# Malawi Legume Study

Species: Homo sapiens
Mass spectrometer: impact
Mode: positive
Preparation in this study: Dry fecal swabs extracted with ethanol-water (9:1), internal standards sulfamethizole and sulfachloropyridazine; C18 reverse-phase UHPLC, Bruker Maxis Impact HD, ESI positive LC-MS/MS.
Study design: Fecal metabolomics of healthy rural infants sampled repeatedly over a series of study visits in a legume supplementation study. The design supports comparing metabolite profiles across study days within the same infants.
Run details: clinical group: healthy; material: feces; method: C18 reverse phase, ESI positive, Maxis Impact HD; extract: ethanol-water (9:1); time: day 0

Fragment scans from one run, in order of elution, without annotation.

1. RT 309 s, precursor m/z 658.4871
658.4841;9 / 646.3663;7 /
586.8351;9 / 569.2811;9 /
558.2941;8 / 507.6792;7 /
431.8278;6 / 426.3256;8 /
407.7061;6 / 407.3037;13 /
387.2420;6 / 349.2666;26 /
331.1116;7 / 291.2150;19 /
283.9479;8 / 243.1023;6 /
233.1705;38 / 231.1638;7 /
176.1367;8 / 175.1341;100 /
167.0870;6 / 117.0911;75

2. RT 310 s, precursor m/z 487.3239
487.3289;100 / 485.2590;6 /
466.2491;5 / 458.4971;8 /
445.2841;5 / 438.9865;5 /
431.2657;8 / 430.9734;7 /
419.0117;6 / 364.9647;6 /
360.2580;5 / 358.1451;6 /
319.0247;10 / 296.1223;5 /
290.0651;7 / 213.0581;9 /
197.0123;7 / 171.0032;11 /
167.0105;6 / 162.1107;14 /
123.0242;5 / 118.0824;7

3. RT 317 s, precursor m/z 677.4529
677.4446;100 / 663.4050;7 /
659.0763;14 / 657.0477;10 /
645.9756;11 / 610.0568;8 /
580.9918;7 / 505.1013;8 /
488.0632;7 / 466.9927;7 /
395.3115;9 / 392.2826;7 /
381.1458;7 / 353.0053;7 /
291.8725;7 / 216.0662;7 /
214.0094;7 / 203.0482;8 /
188.0508;7 / 172.0962;7 /
159.1231;10 / 122.0318;7

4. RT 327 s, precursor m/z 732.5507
732.5448;100 / 710.0197;20 /
708.9597;27 / 707.4513;22 /
669.0134;23 / 633.4001;20 /
628.6512;24 / 593.2681;23 /
571.2711;25 / 566.2162;20 /
541.4082;21 / 494.0168;21 /
408.3118;33 / 393.1271;27 /
371.1461;22 / 358.0950;25 /
343.0091;24 / 316.9895;24 /
314.2800;21 / 233.1710;20 /
201.1184;28 / 117.0913;47

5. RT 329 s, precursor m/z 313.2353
313.2346;100 / 303.1906;6 /
297.9043;7 / 297.2457;12 /
295.1998;7 / 286.9804;5 /
281.0018;9 / 280.2621;5 /
268.8898;9 / 266.2605;7 /
253.0139;6 / 252.9340;7 /
225.1115;5 / 189.1154;11 /
167.1246;6 / 149.0603;59 /
149.0346;5 / 141.0894;7 /
137.1008;5 / 123.1053;6 /
107.0464;6 / 81.0729;8

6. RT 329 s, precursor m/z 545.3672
545.3689;100 / 522.2762;6 /
504.5484;9 / 503.3157;12 /
495.3957;10 / 449.2195;8 /
371.1731;7 / 347.4171;7 /
341.1756;7 / 334.9224;7 /
331.1807;6 / 320.8284;6 /
264.9677;7 / 227.9530;8 /
188.9532;6 / 185.1269;6 /
162.1181;9 / 139.0745;7 /
128.0624;11 / 121.0247;6 /
110.0683;7 / 98.9734;6

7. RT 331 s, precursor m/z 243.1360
243.1368;100 / 239.9930;6 /
225.1852;8 / 215.0555;5 /
204.9445;5 / 203.0953;12 /
203.0094;7 / 202.1096;5 /
182.0524;7 / 177.0171;8 /
171.0318;7 / 170.9909;6 /
159.0197;6 / 155.1078;6 /
132.9578;5 / 125.0291;8 /
85.1011;7 / 80.9492;14

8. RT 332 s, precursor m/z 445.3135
445.3144;100 / 442.3274;11 /
442.1939;10 / 422.2445;5 /
415.0517;9 / 411.5028;7 /
375.0326;6 / 359.2341;6 /
357.0347;10 / 343.1305;6 /
335.1895;5 / 320.0132;8 /
298.9055;6 / 291.0165;5 /
278.2693;5 / 261.2385;5 /
251.1275;7 / 188.8686;5 /
181.1515;5 / 167.0845;7 /
154.9281;9 / 84.0556;5

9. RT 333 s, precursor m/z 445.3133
445.3151;100 / 443.3269;12 /
443.2591;15 / 437.1808;7 /
433.2127;9 / 424.3329;8 /
414.0460;10 / 378.0367;10 /
375.9333;6 / 372.8967;7 /
369.1592;8 / 351.9697;6 /
338.8174;6 / 322.8651;6 /
302.9094;7 / 248.9009;7 /
231.0935;5 / 202.0095;8 /
195.0047;7 / 177.0091;6 /
105.0338;14 / 100.0788;8

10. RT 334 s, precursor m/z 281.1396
263.2290;37 / 247.2426;67 /
237.0204;37 / 217.0570;43 /
184.0699;45 / 184.0422;41 /
158.9287;71 / 156.1511;45 /
154.9439;39 / 135.1202;69 /
134.0670;88 / 133.0620;100 /
110.1009;57 / 90.9779;33 /
83.0850;43 / 80.9387;45

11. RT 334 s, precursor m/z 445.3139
445.3154;100 / 443.2579;8 /
433.2270;10 / 419.1828;14 /
398.9660;6 / 370.8745;11 /
365.2326;10 / 348.9898;8 /
348.9302;11 / 334.0941;6 /
334.0405;8 / 330.9277;9 /
295.0352;13 / 289.0258;8 /
281.2384;9 / 257.1766;7 /
233.1524;7 / 228.9125;6 /
211.1383;11 / 183.0384;10 /
179.0676;8 / 160.0025;9

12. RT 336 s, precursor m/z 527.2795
511.3997;10 / 505.0160;11 /
485.5201;9 / 462.1843;8 /
460.5305;9 / 436.0453;10 /
428.2297;8 / 399.0903;9 /
381.9542;12 / 341.3042;42 /
339.0294;9 / 292.8990;8 /
287.0133;8 / 260.0487;16 /
232.0571;8 / 209.1041;8 /
177.1139;7 / 173.0230;7 /
142.9384;100 / 122.1067;9 /
104.1038;7 / 81.0668;11

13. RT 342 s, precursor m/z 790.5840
790.5906;100 / 777.0975;23 /
763.1720;19 / 748.3364;19 /
703.9525;24 / 686.9865;18 /
653.1768;22 / 554.1437;20 /
515.3182;22 / 502.9548;25 /
491.3191;19 / 442.8160;19 /
385.3451;19 / 348.3130;23 /
315.2352;19 / 309.0612;23 /
296.2287;18 / 275.1409;21 /
240.8784;21 / 220.9540;19 /
184.0754;26 / 160.1385;18

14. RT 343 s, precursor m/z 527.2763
527.2784;9 / 525.2603;13 /
482.0118;15 / 436.1029;7 /
413.8064;8 / 357.2278;8 /
355.3206;7 / 341.3089;12 /
312.9756;7 / 311.1958;8 /
256.0421;8 / 247.0899;6 /
245.2234;7 / 242.7291;7 /
203.0414;8 / 197.9668;8 /
186.0133;6 / 184.0685;7 /
172.9367;7 / 142.9391;100 /
142.9076;11 / 112.9195;7

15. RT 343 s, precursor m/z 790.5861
790.5760;100 / 763.0620;29 /
675.1990;34 / 627.6017;28 /
622.3304;28 / 614.6700;29 /
593.2657;39 / 568.8082;30 /
547.8552;33 / 459.0635;29 /
454.1183;37 / 442.8902;30 /
413.3640;32 / 405.1330;41 /
405.0986;34 / 381.1646;30 /
381.0985;48 / 313.2695;29 /
245.1138;28 / 191.0342;33 /
171.0916;39 / 81.0691;30

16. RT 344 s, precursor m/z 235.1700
235.1693;100 / 231.9537;4 /
224.9876;4 / 217.1127;6 /
216.1365;7 / 210.9559;4 /
203.9719;6 / 192.9440;6 /
188.9936;10 / 179.1109;24 /
176.1181;7 / 169.9483;4 /
112.9184;4 / 84.0798;6

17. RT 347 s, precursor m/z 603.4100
603.4081;100 / 593.3090;9 /
580.0250;9 / 560.3004;10 /
559.2758;9 / 557.2852;12 /
541.1608;7 / 539.2716;15 /
537.6696;6 / 530.9443;7 /
496.2374;8 / 341.3026;8 /
337.1095;6 / 337.0046;7 /
225.0503;7 / 213.9609;6 /
203.1070;6 / 190.9523;12 /
182.8958;8 / 172.9487;8 /
136.9115;6 / 81.0331;8

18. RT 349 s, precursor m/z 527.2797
527.2801;24 / 525.2878;10 /
483.0518;11 / 426.0802;9 /
419.8756;8 / 407.0960;8 /
386.2060;11 / 385.2395;7 /
342.2973;7 / 341.3063;24 /
339.0000;7 / 313.2775;7 /
270.8731;9 / 267.1275;9 /
198.9864;10 / 162.1367;11 /
160.9492;10 / 155.0073;8 /
142.9380;100 / 135.1134;8 /
106.0533;17 / 104.1059;9

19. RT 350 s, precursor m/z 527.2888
527.2817;30 / 525.3821;8 /
480.9888;8 / 464.0334;7 /
453.0234;6 / 448.1654;7 /
435.9785;9 / 341.3070;27 /
339.2903;7 / 337.1078;8 /
291.1319;8 / 267.2668;8 /
246.9958;9 / 238.8989;8 /
206.9748;7 / 160.9381;7 /
155.0082;13 / 144.9399;9 /
142.9378;100 / 136.9211;6 /
111.1233;10 / 106.0515;8

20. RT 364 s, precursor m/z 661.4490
661.4484;100 / 659.5527;7 /
658.7311;7 / 656.2784;7 /
640.1250;6 / 608.9211;7 /
594.0554;8 / 558.0005;7 /
527.0803;8 / 514.9174;8 /
499.2477;7 / 419.5164;8 /
408.0942;7 / 337.1068;8 /
330.1021;10 / 302.9618;12 /
276.9290;8 / 233.0357;8 /
227.0314;9 / 157.1221;9 /
156.0214;10 / 89.0353;10

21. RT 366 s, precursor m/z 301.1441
301.1404;100 / 293.1635;10 /
290.9453;6 / 285.0442;6 /
282.1420;6 / 275.1504;11 /
263.2403;8 / 245.0767;7 /
235.2420;8 / 223.1430;8 /
221.0315;6 / 217.9944;7 /
203.1763;7 / 202.0854;5 /
196.8983;5 / 189.1581;5 /
165.0875;7 / 150.1384;7 /
137.0931;5 / 135.9741;11 /
131.9313;10 / 82.9449;8

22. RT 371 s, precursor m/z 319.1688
319.1664;100 / 317.1094;10 /
297.1349;7 / 292.8942;5 /
285.8861;6 / 279.1411;6 /
225.1877;7 / 224.9156;7 /
207.0249;9 / 194.8627;7 /
172.9532;9 / 129.1169;10 /
125.0850;8 / 104.1083;10

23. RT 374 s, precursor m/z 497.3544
479.3225;2 / 478.3424;4 /
475.7968;2 / 475.1501;3 /
381.0519;2 / 313.2752;5 /
271.0555;2 / 258.1219;2 /
245.0917;2 / 185.0790;2 /
184.0742;100 / 125.0010;9 /
104.1060;29 / 86.0947;5

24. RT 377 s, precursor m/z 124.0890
124.0859;100 / 115.9519;4 /
84.0459;6 / 83.0607;6 /
82.0664;5

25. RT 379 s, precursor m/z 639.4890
639.4905;97 / 376.2469;9 /
375.2422;39 / 359.2350;3 /
358.2339;13 / 357.2323;100 /
357.1457;2 / 345.2367;4 /
341.2273;5 / 340.2280;20 /
339.2213;83 / 339.1481;2 /
337.1035;4 / 322.2174;5 /
321.2112;18

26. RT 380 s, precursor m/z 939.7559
642.4925;2 / 641.4936;9 /
640.4916;41 / 639.4897;100 /
376.2471;4 / 375.2424;18 /
358.2341;8 / 357.2320;41 /
345.2403;17 / 340.2248;8 /
339.2216;32 / 321.2102;6

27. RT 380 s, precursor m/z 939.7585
641.4948;9 / 640.4928;34 /
639.4893;100 / 376.2462;3 /
375.2419;18 / 358.2379;8 /
357.2329;42 / 345.2404;9 /
340.2264;7 / 339.2221;38 /
321.2106;8

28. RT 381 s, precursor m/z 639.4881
639.4886;100 / 636.3170;2 /
604.6455;2 / 481.3073;2 /
441.2144;2 / 377.2442;4 /
376.2493;5 / 375.2466;41 /
358.2369;17 / 357.2342;47 /
357.1935;5 / 340.2303;16 /
339.2228;62 / 337.1076;7 /
322.2139;6 / 321.2113;12 /
258.1066;2 / 233.0199;3 /
217.1268;4 / 140.0770;3 /
137.0550;2 / 123.0450;3

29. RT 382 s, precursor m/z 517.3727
517.3763;100 / 515.3376;5 /
471.2851;5 / 468.3307;7 /
460.2523;5 / 459.2490;9 /
452.8833;5 / 450.8763;5 /
429.2511;5 / 397.1242;9 /
359.1598;5 / 345.1976;4 /
280.0953;5 / 264.9928;5 /
220.0460;4 / 215.0995;5 /
213.1660;5 / 199.9995;4 /
168.0330;5 / 167.0750;7 /
133.0866;6 / 104.1070;5

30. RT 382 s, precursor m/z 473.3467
473.3482;100 / 470.7660;5 /
470.2657;5 / 459.1952;5 /
456.7858;6 / 441.1117;4 /
424.8042;4 / 413.2699;4 /
398.2554;7 / 375.2613;5 /
357.2402;7 / 343.8470;6 /
339.2169;5 / 338.0927;7 /
310.9606;4 / 285.2378;5 /
159.1182;4 / 150.0526;4 /
123.0398;4 / 117.0933;10 /
85.0304;5 / 80.9484;5

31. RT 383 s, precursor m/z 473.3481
473.3459;100 / 471.3206;7 /
470.3179;9 / 435.2538;8 /
426.2913;7 / 410.9880;7 /
357.2259;7 / 293.2498;9 /
251.0380;15 / 248.9462;7 /
233.1842;6 / 197.9749;7 /
195.0226;7 / 191.1936;13 /
176.1366;7 / 175.0930;9 /
152.0420;7 / 132.0087;7 /
117.0942;17 / 101.0950;14 /
95.0621;6 / 84.9583;10

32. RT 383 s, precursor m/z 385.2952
385.2967;100 / 383.2067;6 /
375.2506;11 / 369.2738;5 /
357.2272;11 / 355.2185;4 /
339.2234;5 / 322.3057;4 /
314.9484;6 / 302.9344;5 /
297.1662;7 / 263.2070;4 /
251.0811;5 / 223.8258;7 /
189.1654;5 / 129.1024;4 /
128.9504;4 / 105.0342;4 /
84.0817;6

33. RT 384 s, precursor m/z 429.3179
429.3202;100 / 427.3630;13 /
427.3107;6 / 427.2097;5 /
424.9906;5 / 418.8091;5 /
414.0164;4 / 410.2908;4 /
369.2851;4 / 364.9803;4 /
357.2329;5 / 357.1756;5 /
342.8845;4 / 289.2181;4 /
267.1361;5 / 262.9218;4 /
252.2666;6 / 212.9144;4 /
206.8597;4 / 189.1073;4 /
152.8915;4 / 99.0778;4

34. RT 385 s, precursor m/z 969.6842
969.6697;100 / 966.7250;7 /
861.0867;6 / 829.2137;4 /
802.9582;4 / 777.5160;4 /
775.9212;6 / 759.6326;4 /
674.6322;4 / 534.8502;4 /
532.2582;5 / 473.1902;4 /
449.1821;7 / 439.9866;4 /
413.0140;4 / 363.1609;4 /
362.9694;3 / 336.2468;4 /
307.1706;4 / 264.2638;5 /
240.1683;3 / 132.9920;5

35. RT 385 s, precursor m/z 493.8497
492.3441;13 / 491.2978;24 /
477.1010;11 / 470.2778;15 /
450.2367;12 / 411.2349;11 /
353.3020;28 / 349.7512;11 /
338.0233;16 / 327.2769;12 /
289.2356;26 / 276.9384;11 /
222.8943;12 / 203.0899;16 /
184.0759;100 / 177.1171;17 /
142.9229;17 / 141.0018;13 /
137.0575;15 / 117.0922;17 /
95.0882;13 / 76.0200;12

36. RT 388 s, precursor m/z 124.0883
124.0870;100 / 106.0516;8 /
84.9570;4

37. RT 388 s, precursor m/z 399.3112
399.3115;100 / 397.2997;8 /
377.2023;8 / 364.2940;10 /
355.2181;11 / 343.2268;9 /
342.2752;6 / 341.2707;6 /
338.1846;6 / 301.2305;5 /
299.2456;7 / 283.2662;9 /
283.0360;6 / 271.9651;6 /
241.0301;7 / 202.9656;7 /
161.9587;7 / 149.1346;5 /
133.9678;6 / 119.0548;5 /
118.9664;6 / 85.0275;41

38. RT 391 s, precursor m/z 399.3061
399.3060;100 / 397.3326;6 /
377.0107;4 / 373.2216;6 /
358.2364;5 / 358.1221;6 /
343.2280;11 / 338.8345;4 /
230.9246;5 / 221.9969;10 /
218.9600;5 / 197.0503;4 /
197.0200;5 / 184.0763;6 /
167.1092;8 / 165.0760;7 /
162.9732;11 / 144.1036;14 /
133.0612;6 / 85.0277;35

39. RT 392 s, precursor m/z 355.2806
355.2849;100 / 353.7788;5 /
353.3593;6 / 353.1064;9 /
349.2990;8 / 333.3094;6 /
332.3031;8 / 331.3008;14 /
331.0194;7 / 310.8609;9 /
295.1115;8 / 293.2453;6 /
293.2156;7 / 283.0102;7 /
279.0558;9 / 264.2725;6 /
256.1546;6 / 216.9423;9 /
164.9223;5 / 163.1499;6 /
145.1031;9 / 125.0239;10

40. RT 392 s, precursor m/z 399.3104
399.3104;100 / 397.3281;4 /
397.1229;4 / 368.0362;4 /
357.3572;3 / 357.2068;3 /
341.2643;7 / 324.1764;6 /
317.8506;3 / 296.9402;5 /
292.0186;6 / 246.2443;3 /
239.2327;3 / 232.1408;3 /
219.0257;3 / 196.9779;5 /
177.1300;3 / 144.1048;5 /
134.9953;3 / 129.1023;4 /
113.0587;4 / 85.0274;19

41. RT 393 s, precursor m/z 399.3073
399.3123;100 / 394.0643;5 /
388.2600;4 / 345.0061;3 /
342.2379;3 / 342.1645;4 /
330.2013;4 / 319.0260;3 /
297.0245;4 / 296.3016;4 /
275.1095;3 / 237.1113;3 /
210.0218;5 / 205.0401;4 /
200.0755;4 / 199.9064;4 /
189.0007;5 / 177.0910;3 /
147.1154;3 / 144.1036;4 /
109.1003;5 / 85.0279;45

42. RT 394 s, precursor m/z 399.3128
399.3087;100 / 397.3647;3 /
383.3112;3 / 368.9937;3 /
367.9449;4 / 341.2624;6 /
338.9960;3 / 337.1101;5 /
241.9125;3 / 239.2405;8 /
231.0995;4 / 231.0506;5 /
213.1653;3 / 191.9783;3 /
165.1565;4 / 158.9587;3 /
144.1051;3 / 107.0829;3 /
103.0426;3 / 101.0601;3 /
95.0737;4 / 85.0278;13

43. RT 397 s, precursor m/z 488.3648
488.3636;100 / 445.2312;13 /
428.2134;10 / 427.2372;19 /
423.9245;23 / 418.8765;11 /
405.9388;9 / 393.1320;12 /
385.9018;10 / 379.2576;9 /
352.8519;15 / 340.3488;12 /
325.9904;13 / 319.2086;9 /
288.9747;11 / 229.0632;11 /
224.0491;14 / 215.0186;8 /
198.9809;14 / 163.9013;16 /
118.0838;12 / 88.0297;11

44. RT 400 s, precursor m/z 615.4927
599.3895;12 / 599.2740;13 /
597.4584;17 / 569.8422;11 /
521.2256;11 / 498.1911;12 /
496.3211;13 / 478.0156;12 /
416.2526;19 / 415.2561;100 /
412.0034;23 / 406.8979;15 /
398.9432;12 / 352.9388;12 /
350.9623;15 / 205.9591;15 /
183.0252;15 / 177.1141;37 /
161.0286;16 / 139.1041;13 /
133.0871;72 / 89.0596;25

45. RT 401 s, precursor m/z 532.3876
532.3925;100 / 529.4391;8 /
511.3470;7 / 505.2509;10 /
497.1732;7 / 466.9374;8 /
458.2190;7 / 393.0772;11 /
374.0434;9 / 319.2239;9 /
307.1202;7 / 283.8545;7 /
265.0993;10 / 254.9913;9 /
251.9974;7 / 245.1190;10 /
197.0102;7 / 172.0259;9 /
161.0390;7 / 151.9777;9 /
123.0580;12 / 81.0698;8

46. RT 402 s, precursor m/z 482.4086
482.4052;19 / 480.2567;7 /
465.3724;8 / 462.2955;7 /
458.0256;9 / 401.3203;7 /
396.9155;6 / 342.3094;12 /
342.2701;10 / 339.2949;8 /
337.1007;9 / 299.2630;10 /
284.1788;9 / 283.1754;100 /
197.0804;7 / 184.1358;6 /
177.1105;11 / 163.1100;8 /
137.0600;5 / 133.0863;25 /
100.0762;7 / 89.0597;20

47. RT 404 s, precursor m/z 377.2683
377.2645;100 / 375.2845;4 /
375.2574;4 / 375.2028;4 /
361.2150;7 / 343.2238;4 /
325.2737;3 / 285.1378;3 /
269.0397;5 / 253.1251;4 /
245.0730;5 / 237.9711;4 /
234.9845;6 / 197.1325;7 /
195.1233;53 / 181.0127;3 /
162.0068;3 / 151.0927;4 /
133.0826;5 / 124.0644;3 /
101.0580;5 / 89.0595;12

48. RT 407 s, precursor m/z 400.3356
393.9591;84 / 381.3037;55 /
380.4106;71 / 360.9688;55 /
359.1460;58 / 344.7120;81 /
343.2213;68 / 341.2759;55 /
324.2661;65 / 279.3006;90 /
263.0382;52 / 193.0388;84 /
164.0247;71 / 155.1079;90 /
115.9643;52 / 85.0274;100

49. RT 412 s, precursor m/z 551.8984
548.3198;78 / 543.3893;75 /
499.3951;58 / 491.3112;58 /
490.9374;64 / 436.1820;72 /
431.1855;58 / 388.8891;83 /
383.6570;92 / 369.3364;100 /
365.1318;75 / 345.1659;58 /
302.2096;86 / 283.0377;92 /
227.1677;72 / 218.9126;67 /
215.1435;75 / 207.0990;61 /
186.1238;72 / 186.0517;94 /
118.0944;86 / 117.0865;78

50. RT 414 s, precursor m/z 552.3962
550.6428;58 / 524.6641;30 /
522.9562;46 / 509.2195;30 /
467.3217;33 / 426.9176;36 /
425.8885;28 / 412.2402;40 /
401.2592;31 / 387.9477;39 /
382.3303;31 / 327.0362;31 /
323.1903;30 / 308.9699;36 /
304.9019;36 / 208.0511;37 /
178.9958;30 / 175.1379;73 /
156.9856;34 / 155.0076;40 /
117.0887;100 / 100.0784;46

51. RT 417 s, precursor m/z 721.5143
721.5161;100 / 719.4695;7 /
718.5485;7 / 711.5456;6 /
701.4675;8 / 683.3635;8 /
665.2805;8 / 650.0593;6 /
620.9546;6 / 615.4050;8 /
471.2708;6 / 469.5177;6 /
449.2007;7 / 408.0504;6 /
337.0739;6 / 267.1860;8 /
181.9937;10 / 133.9698;6 /
133.0893;12 / 124.9885;7 /
124.9378;12 / 89.0623;8

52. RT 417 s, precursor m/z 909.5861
909.5771;100 / 892.4562;7 /
842.9341;7 / 842.0252;7 /
830.9902;7 / 809.2565;9 /
805.5029;7 / 631.6358;9 /
540.8400;8 / 432.8924;7 /
400.9518;10 / 307.1201;10 /
300.2891;10 / 291.1370;8 /
288.9263;8 / 278.8975;7 /
240.1355;7 / 216.8717;7 /
194.9429;9 / 179.9734;7 /
169.0346;7 / 75.0368;7

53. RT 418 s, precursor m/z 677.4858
677.4829;100 / 675.5666;6 /
642.3231;5 / 633.9539;5 /
633.2831;5 / 632.9885;6 /
551.0145;6 / 538.5242;7 /
538.4968;7 / 536.5300;8 /
520.5182;5 / 498.2323;5 /
481.2694;7 / 460.2785;6 /
447.3037;5 / 363.8286;5 /
294.9453;5 / 274.9406;7 /
163.0728;4 / 158.9623;5 /
144.0630;8 / 101.0722;7

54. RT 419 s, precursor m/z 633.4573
633.4595;100 / 630.4277;3 /
630.3741;3 / 627.2740;3 /
617.2356;4 / 554.5734;4 /
527.0164;4 / 521.2596;3 /
498.3274;3 / 483.3734;3 /
456.3262;4 / 451.9113;4 /
425.1230;5 / 389.1235;4 /
382.1679;3 / 329.1236;3 /
305.0385;3 / 221.1321;6 /
195.0037;4 / 173.0968;3 /
157.9474;3 / 152.9662;5

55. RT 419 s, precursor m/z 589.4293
589.4310;100 / 587.3111;4 /
579.3381;6 / 548.5460;6 /
525.7474;5 / 519.2601;4 /
460.9830;5 / 422.9399;5 /
410.3476;10 / 404.2000;5 /
373.2226;7 / 343.1755;5 /
343.1571;4 / 331.2399;4 /
326.3169;4 / 305.1653;5 /
299.1272;5 / 219.0730;6 /
216.8332;4 / 138.0265;4 /
135.0023;5 / 118.9728;4

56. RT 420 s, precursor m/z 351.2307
351.2314;100 / 349.1941;10 /
332.8027;5 / 331.2163;5 /
330.8652;6 / 321.2188;5 /
314.3093;8 / 305.2794;8 /
283.0173;5 / 223.1028;5 /
184.0717;6 / 181.1611;6 /
179.0636;5 / 161.9840;5 /
148.8587;5 / 139.1092;6 /
123.1150;7 / 119.0862;6 /
116.0054;5 / 107.0858;8 /
88.9678;4 / 81.0704;15

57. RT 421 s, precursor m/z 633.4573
633.4586;100 / 631.4011;5 /
630.5391;6 / 594.5010;6 /
550.1231;4 / 548.0780;6 /
509.1928;4 / 471.3391;5 /
455.1928;4 / 442.2066;3 /
441.2411;6 / 437.2188;6 /
436.4387;7 / 378.3532;4 /
377.3121;4 / 366.9933;4 /
362.9350;4 / 361.1988;6 /
320.1169;5 / 307.2571;4 /
304.9854;4 / 216.9223;4

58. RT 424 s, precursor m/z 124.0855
124.0861;100 / 83.0605;8

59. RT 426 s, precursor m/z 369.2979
369.2967;100 / 366.2555;7 /
325.0228;5 / 324.3202;5 /
320.1524;5 / 312.2328;6 /
309.2060;4 / 289.0109;7 /
264.1790;7 / 242.9409;5 /
237.1170;7 / 235.0446;5 /
212.0064;7 / 191.0933;9 /
189.1578;6 / 181.0091;8 /
153.9935;5 / 141.0917;7 /
133.1053;9 / 111.0293;5 /
99.0455;10 / 85.0268;6

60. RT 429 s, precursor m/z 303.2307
303.2281;100 / 301.1154;6 /
287.2378;5 / 284.2944;8 /
265.0595;6 / 261.9798;6 /
260.7214;17 / 259.2475;8 /
246.1338;7 / 236.0691;8 /
228.1213;6 / 207.0971;7 /
163.1495;6 / 160.9549;6 /
151.9404;10 / 149.1300;6 /
147.0677;7 / 93.0686;8

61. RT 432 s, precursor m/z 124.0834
97.0782;100 / 80.0484;50

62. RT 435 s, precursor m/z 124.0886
124.0875;100 / 106.0535;2 /
81.0560;3

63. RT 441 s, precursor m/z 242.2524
242.2538;100 / 216.1336;12 /
197.1524;13 / 187.0717;10 /
176.9344;17 / 159.0087;11 /
113.0594;20 / 85.1016;15
